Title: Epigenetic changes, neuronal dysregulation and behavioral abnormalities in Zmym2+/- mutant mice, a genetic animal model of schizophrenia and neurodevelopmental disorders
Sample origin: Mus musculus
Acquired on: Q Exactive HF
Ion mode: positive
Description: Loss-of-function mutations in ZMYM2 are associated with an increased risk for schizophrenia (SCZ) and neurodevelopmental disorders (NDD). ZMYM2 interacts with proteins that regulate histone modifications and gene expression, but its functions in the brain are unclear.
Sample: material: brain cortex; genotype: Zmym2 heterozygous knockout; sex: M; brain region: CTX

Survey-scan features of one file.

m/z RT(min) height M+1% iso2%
214.089 0.43 3.5e7 11 4
132.077 0.43 5.3e6 4 -
145.170 0.43 1.3e7 8 2
173.201 0.44 3.7e6 10 -
74.096 0.44 2.8e7 - -
100.112 0.45 8.2e6 - -
74.096 0.45 2.8e7 - -
74.096 0.46 2.9e7 - -
100.112 0.46 6.5e6 - -
74.096 0.47 2.2e7 - -
74.097 0.49 2.2e7 5 -
145.170 0.49 6.3e6 - -
100.112 0.49 4.0e6 - -
74.096 0.49 2.3e7 4 -
74.097 0.53 8.5e6 - -
74.096 0.57 8.1e6 - -
74.096 0.58 8.8e6 - -
74.096 0.71 8.1e6 - -
74.096 0.73 8.9e6 - -
74.096 0.73 9.0e6 - -
124.087 0.77 3.9e6 - -
214.090 0.77 5.0e6 - -
74.096 0.78 9.4e6 - -
124.087 0.80 4.4e6 - -
74.096 0.83 8.4e6 - -
124.087 0.84 4.5e6 - -
124.087 0.86 4.5e6 - -
214.090 0.88 4.8e6 - -
74.096 0.88 7.6e6 - -
124.087 0.90 4.8e6 0 -
74.096 0.91 7.2e6 - -
74.096 0.92 7.5e6 - -
124.087 0.92 4.7e6 0 -
124.087 0.94 4.7e6 0 -
74.096 0.95 7.3e6 - -
124.087 0.96 4.9e6 - -
214.090 0.96 4.8e6 - -
74.096 0.97 7.0e6 - -
74.097 0.98 6.7e6 - -
124.087 0.98 5.0e6 0 -
214.090 0.98 4.7e6 - -
74.096 1.00 6.9e6 - -
124.087 1.02 5.0e6 - -
74.096 1.03 6.9e6 - -
74.097 1.04 6.4e6 5 -
124.087 1.08 5.1e6 6 -
74.097 1.09 6.1e6 0 -
214.090 1.09 4.8e6 - -
74.096 1.11 6.0e6 0 -
124.087 1.12 5.2e6 - -
74.096 1.14 5.7e6 - -
124.087 1.14 5.4e6 - -
214.090 1.14 4.8e6 - -
74.096 1.15 5.8e6 - -
74.096 1.18 5.5e6 - -
74.096 1.20 4.7e6 - -
124.087 1.25 5.9e6 - -
214.090 1.26 5.0e6 - -
124.087 1.28 5.8e6 - -
124.087 1.29 6.3e6 - -
214.090 1.33 5.0e6 - -
124.087 1.37 6.7e6 - -
124.087 1.41 6.4e6 - -
124.087 1.43 6.8e6 - -
124.087 1.44 6.8e6 - -
124.087 1.49 7.1e6 - -
214.090 1.50 5.2e6 - -
663.454 1.62 4.2e6 46 11
124.087 1.66 6.7e6 - -
124.087 1.73 6.4e6 - -
369.351 1.78 1.7e8 30 4
502.316 1.80 2.2e7 32 6
485.290 1.80 1.4e7 30 6
530.348 1.80 5.9e6 34 6
214.090 1.80 5.2e6 - -
124.087 1.81 5.7e6 - -
385.346 1.83 5.6e6 30 4
367.336 1.83 4.0e6 31 -
124.087 1.86 6.3e6 - -
564.535 1.88 7.0e7 40 -
566.550 1.88 2.7e7 42 9
546.525 1.88 2.2e7 39 -
548.541 1.88 8.3e6 42 9
226.180 1.89 8.9e6 - -
244.191 1.89 3.8e6 - -
228.196 1.90 4.7e7 - -
244.191 1.90 3.0e7 - -
227.184 1.90 1.1e7 - -
214.090 1.91 5.8e6 - -
338.341 1.92 2.7e8 24 3
675.675 1.92 1.3e7 48 12
254.211 1.93 5.3e6 18 -
226.180 1.93 2.1e8 14 1
228.196 1.93 1.2e8 14 1
244.191 1.93 6.8e7 13 1
208.170 1.93 3.4e7 14 1
209.154 1.93 2.5e7 14 -
198.185 1.93 2.2e7 12 1
191.143 1.93 1.4e7 14 1
173.133 1.93 1.1e7 13 -
209.177 1.93 8.7e6 13 -
163.148 1.93 4.9e6 12 -
193.159 1.93 3.7e6 14 -
211.169 1.93 3.7e6 - -
244.191 1.95 5.5e7 - -
229.199 1.95 1.3e7 2 -
209.173 1.95 4.1e6 7 -
124.087 1.96 6.9e6 - -
310.310 1.96 5.2e6 24 2
198.149 1.97 6.0e6 11 -
200.165 1.98 6.4e6 12 -
354.336 1.99 8.7e6 24 2
352.321 2.00 2.0e7 24 2
124.087 2.00 7.5e6 - -
209.154 2.00 7.4e6 - -
170.118 2.01 2.7e7 9 -
188.128 2.01 1.2e7 10 -
153.091 2.01 6.4e6 10 -
172.133 2.01 3.3e7 9 1
155.107 2.01 5.4e6 9 -
109.101 2.01 4.4e6 10 -
244.191 2.02 2.7e7 - -
336.326 2.02 1.2e7 25 -
214.180 2.03 6.8e6 13 -
228.196 2.03 8.5e7 - -
244.191 2.03 3.1e7 - -
232.191 2.03 7.2e6 13 -
214.090 2.05 1.2e7 11 -
124.087 2.11 5.0e6 - -
244.191 2.12 4.9e6 - -
124.087 2.16 5.8e6 - -
228.196 2.19 1.3e7 - -
226.180 2.19 9.6e6 - -
244.191 2.19 5.6e6 - -
124.087 2.21 7.9e6 - -
228.196 2.22 1.5e7 14 -
244.191 2.22 6.5e6 - -
228.196 2.27 1.4e7 - -
226.180 2.27 1.3e7 - -
244.191 2.28 6.0e6 - -
124.087 2.28 9.3e6 7 -
124.087 2.29 9.5e6 - -
124.087 2.32 1.0e7 - -
124.087 2.39 1.2e7 - -
124.087 2.41 1.2e7 7 -
124.087 2.42 1.2e7 - -
124.087 2.43 1.1e7 - -
232.191 2.44 4.8e6 13 -
228.196 2.45 1.1e8 15 1
244.191 2.45 4.5e7 15 1
226.180 2.45 3.4e7 15 3
214.180 2.45 1.1e7 13 1
214.090 2.46 5.8e6 - -
200.165 2.46 4.0e6 11 -
212.165 2.46 3.9e6 13 -
124.087 2.48 8.2e6 - -
124.087 2.51 8.8e6 - -
124.087 2.53 8.3e6 7 -
172.133 2.56 8.5e6 11 -
124.087 2.59 7.5e6 - -
124.087 2.68 8.0e6 - -
170.118 2.72 3.9e6 10 -
124.087 2.76 8.1e6 6 -
124.087 2.81 7.9e6 - -
124.087 2.82 8.4e6 - -
124.087 2.85 8.2e6 - -
124.087 2.88 8.4e6 - -
124.087 2.92 8.6e6 7 -
124.087 2.96 8.6e6 6 -
124.087 3.01 8.3e6 - -
220.118 3.02 1.9e7 10 -
214.090 3.03 5.9e6 - -
124.087 3.03 8.2e6 - -
220.118 3.06 2.2e7 10 -
220.118 3.07 2.5e7 10 -
124.087 3.07 8.6e6 6 -
220.118 3.15 2.5e7 10 -
124.087 3.17 7.8e6 - -
220.118 3.19 2.5e7 10 -
124.087 3.19 8.5e6 7 -
113.035 3.22 3.8e6 - -
124.087 3.24 8.5e6 - -
124.087 3.25 8.8e6 - -
124.087 3.26 8.7e6 7 -
113.035 3.27 4.6e6 - -
124.087 3.27 8.4e6 7 -
113.035 3.28 5.3e6 5 -
214.090 3.31 5.9e6 - -
124.087 3.31 8.6e6 7 -
124.087 3.32 9.2e6 7 -
124.087 3.35 8.6e6 - -
220.118 3.35 1.2e7 - -
113.035 3.36 5.9e6 5 1
124.087 3.40 8.5e6 - -
223.154 3.41 3.6e6 - -
124.087 3.42 8.3e6 6 -
113.035 3.43 4.3e6 - -
223.154 3.44 4.5e6 - -
113.035 3.46 3.7e6 - -
223.154 3.48 5.0e6 - -
124.087 3.50 8.6e6 - -
223.154 3.57 5.8e6 - -
124.087 3.58 6.8e6 - -
124.087 3.62 4.2e6 - -
124.087 3.64 3.6e6 - -
124.087 3.75 4.1e6 - -
153.041 3.77 5.4e6 - -
124.087 3.80 5.9e6 - -
153.041 3.83 1.1e7 - -
123.056 3.85 5.1e7 - -
124.087 3.86 6.5e6 - -
123.056 3.87 1.9e8 5 -
124.059 3.89 2.8e7 - -
153.041 3.89 1.9e7 - -
124.087 3.89 6.5e6 - -
123.056 3.91 3.4e8 - -
214.090 3.91 6.0e6 - -
124.087 3.92 6.4e6 - -
123.056 3.94 5.2e8 7 -
123.056 3.95 5.4e8 7 -
153.041 3.95 9.2e6 - -
124.053 3.95 4.1e6 - -
124.053 3.97 4.4e6 - -
123.056 3.98 5.4e8 7 -
124.087 3.98 6.4e6 - -
124.053 4.00 4.0e6 - -
124.087 4.01 5.9e6 - -
123.056 4.01 4.9e8 - -
153.041 4.01 4.6e6 - -
123.056 4.02 4.4e8 8 -
124.087 4.04 6.3e6 - -
124.059 4.05 2.5e7 - -
124.059 4.05 2.8e7 - -
209.138 4.05 1.0e7 10 1
124.087 4.06 6.3e6 - -
151.097 4.07 1.3e7 - -
124.059 4.13 6.1e6 - -
124.087 4.13 6.3e6 - -
123.056 4.17 5.5e7 - -
123.056 4.20 4.1e7 - -
124.087 4.21 5.8e6 - -
123.056 4.23 3.1e7 - -
214.090 4.28 8.4e6 - -
176.055 4.28 5.4e6 - -
123.056 4.29 1.8e7 - -
158.045 4.30 7.9e6 - -
134.045 4.30 4.7e6 - -
176.055 4.31 2.8e7 - -
198.037 4.31 1.0e7 6 -
214.090 4.31 8.6e6 - -
124.087 4.32 6.0e6 - -
134.045 4.32 1.8e7 5 -
124.087 4.32 6.1e6 - -
176.055 4.33 6.4e7 7 -
198.037 4.33 2.2e7 7 -
214.090 4.33 1.0e7 - -
134.045 4.35 3.1e7 - -
130.050 4.35 5.6e6 - -
88.039 4.36 8.1e6 - -
124.087 4.37 6.4e6 - -
130.050 4.39 8.8e6 - -
176.055 4.40 1.6e8 7 1
195.123 4.40 3.8e7 9 1
198.037 4.40 3.4e7 - -
159.048 4.40 3.7e6 3 -
134.045 4.40 5.7e7 4 1
214.090 4.40 1.3e7 - -
298.097 4.40 7.2e6 12 5
116.034 4.40 4.1e6 5 -
124.087 4.40 6.3e6 - -
158.045 4.42 6.2e7 7 -
134.045 4.42 6.1e7 5 -
130.050 4.42 9.8e6 7 -
134.045 4.43 5.1e7 - -
123.056 4.43 6.4e6 - -
177.059 4.43 1.1e7 - -
176.055 4.45 1.8e8 7 -
134.045 4.45 6.0e7 0 -
198.037 4.45 3.8e7 7 1
130.050 4.45 1.3e7 - -
88.039 4.45 1.3e7 4 -
190.071 4.45 1.2e7 - -
116.035 4.45 4.4e6 - -
134.045 4.47 5.6e7 4 -
159.048 4.47 4.3e6 - -
134.045 4.47 5.0e7 5 -
134.045 4.48 5.0e7 - -
123.056 4.48 6.1e6 - -
214.090 4.49 1.8e7 0 -
177.059 4.49 1.2e7 - -
177.059 4.50 6.8e6 - -
176.055 4.51 1.2e8 0 -
158.045 4.51 3.8e7 - -
198.037 4.51 3.5e7 - -
190.071 4.51 1.3e7 - -
130.050 4.51 1.0e7 - -
134.045 4.51 3.7e7 - -
130.050 4.55 6.3e6 - -
212.053 4.55 6.0e6 7 -
124.087 4.55 5.1e6 - -
134.045 4.57 1.0e7 - -
158.045 4.58 1.0e7 - -
124.087 4.58 4.9e6 - -
134.045 4.60 6.4e6 - -
124.087 4.61 4.4e6 - -
134.045 4.62 4.7e6 - -
134.045 4.62 4.1e6 - -
124.087 4.65 4.2e6 - -
124.087 4.69 3.8e6 7 -
214.090 4.72 1.7e7 - -
124.087 4.72 3.7e6 - -
239.149 4.82 6.2e6 - -
256.175 4.86 3.8e6 - -
239.149 4.87 1.0e7 10 1
627.534 4.91 4.8e6 46 10
138.049 4.92 1.5e7 - -
138.043 4.93 5.6e6 - -
137.046 4.94 4.6e8 6 -
273.084 4.95 1.8e7 11 -
137.046 4.98 5.3e8 - -
138.043 4.98 7.9e6 - -
405.126 4.99 5.1e6 - -
137.046 4.99 5.5e8 6 -
269.088 5.02 1.0e8 11 -
137.046 5.03 4.4e8 4 -
537.169 5.03 3.4e7 21 4
138.043 5.03 5.7e6 - -
288.289 5.06 5.2e6 - -
137.046 5.06 2.8e8 0 -
214.090 5.09 1.6e7 - -
268.104 5.11 3.9e7 - -
268.104 5.14 5.7e7 - -
288.290 5.14 8.0e6 - -
268.104 5.15 7.1e7 11 1
137.046 5.24 3.7e7 - -
214.090 5.27 1.4e7 - -
291.070 5.27 3.6e6 - -
137.046 5.29 2.6e7 6 -
137.046 5.30 2.5e7 6 -
152.057 5.34 6.7e6 6 -
214.090 5.37 1.3e7 - -
288.289 5.37 1.7e7 - -
214.090 5.40 1.4e7 - -
316.321 5.40 7.1e6 20 -
284.099 5.40 5.1e7 11 1
152.057 5.40 2.8e7 5 -
777.561 5.44 1.2e7 - -
776.557 5.46 2.5e7 - -
774.542 5.46 8.9e6 48 -
752.558 5.47 7.5e6 48 12
750.542 5.47 3.8e6 48 -
214.090 5.48 8.4e6 - -
748.526 5.49 1.8e7 47 -
792.553 5.50 1.5e7 50 13
724.527 5.51 3.9e6 46 10
768.552 5.54 1.8e7 47 12
764.521 5.54 1.3e7 46 20
214.090 5.55 7.6e6 - -
740.522 5.56 4.3e6 46 -
288.289 5.58 1.1e7 - -
214.090 5.58 8.4e6 - -
702.543 5.58 3.8e6 43 10
744.554 5.58 5.1e6 42 -
214.090 5.60 9.0e6 - -
718.538 5.62 4.9e6 44 11
136.062 5.63 5.6e6 - -
288.289 5.63 1.7e7 - -
136.062 5.66 1.6e7 - -
137.046 5.66 3.7e6 - -
214.090 5.67 9.6e6 - -
136.062 5.67 1.5e7 6 -
137.046 5.68 4.0e6 - -
214.090 5.72 9.8e6 - -
137.046 5.75 4.8e6 - -
214.090 5.80 1.0e7 - -
137.046 5.81 4.3e6 - -
368.425 5.83 4.4e6 28 3
288.289 5.83 3.0e7 - -
328.321 5.86 3.7e6 22 2
272.258 5.87 5.3e6 18 1
300.289 5.92 2.2e7 19 2
282.279 5.92 4.0e6 19 2
316.321 5.92 1.5e7 20 -
289.293 5.92 7.6e6 8 -
302.305 5.94 4.4e6 22 2
186.222 5.94 9.2e6 14 1
298.274 5.95 4.7e6 19 -
112.051 5.97 5.7e6 4 -
290.269 5.98 6.2e7 18 1
288.289 5.99 4.0e7 - -
230.248 6.00 4.0e7 16 1
112.051 6.00 2.5e7 - -
244.093 6.01 2.3e7 - -
214.253 6.01 5.8e6 1 1
487.178 6.02 2.1e7 20 3
244.093 6.03 2.7e7 10 1
112.051 6.03 2.7e7 4 -
214.090 6.04 9.4e6 0 1
112.051 6.05 2.5e7 5 -
112.051 6.06 2.2e7 - -
